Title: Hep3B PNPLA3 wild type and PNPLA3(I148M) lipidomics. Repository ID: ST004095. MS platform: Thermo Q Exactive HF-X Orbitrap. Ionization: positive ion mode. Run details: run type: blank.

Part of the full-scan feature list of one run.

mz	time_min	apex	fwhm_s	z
241.1796	18.57	1.2e5	47	-
260.1855	18.57	1.1e5	8	-
439.2303	18.57	8.3e4	12	-
792.6018	18.59	1.1e5	31	-
275.1173	18.59	1.0e5	20	-
821.6026	18.59	1.0e5	10	-
908.2590	18.59	9.4e4	13	-
287.1254	18.59	8.4e4	9	-
203.0590	18.60	1.2e5	28	-
633.6309	18.60	1.1e5	12	-
496.3850	18.60	9.6e4	21	-
312.9881	18.60	8.8e4	9	-
271.1690	18.62	1.2e5	6	-
762.6983	18.62	1.2e5	10	-
280.2634	18.62	1.1e5	15	-
447.3449	18.62	1.1e5	26	-
742.6823	18.62	1.0e5	15	-
760.2209	18.62	1.0e5	22	-
630.4783	18.62	9.8e4	12	-
740.7042	18.63	1.8e5	19	-
996.9150	18.63	1.5e5	9	-
352.3208	18.63	1.1e5	17	-
483.2719	18.63	8.9e4	8	-
1021.8319	18.65	1.3e5	58	-
508.9963	18.65	1.2e5	11	-
353.2297	18.65	1.1e5	13	-
227.1638	18.65	1.0e5	32	-
225.1847	18.66	9.9e4	7	-
266.1384	18.68	1.3e5	36	-
577.5127	18.68	1.2e5	61	-
805.6074	18.68	1.1e5	13	-
262.0501	18.68	1.1e5	8	-
572.4369	18.68	9.4e4	8	-
757.6934	18.69	1.2e5	18	-
804.7161	18.69	1.1e5	20	-
243.0192	18.69	1.1e5	8	-
319.2844	18.69	1.1e5	5	-
502.3166	18.69	9.3e4	12	-
299.2214	18.69	8.6e4	11	-
722.5284	18.71	1.1e5	20	-
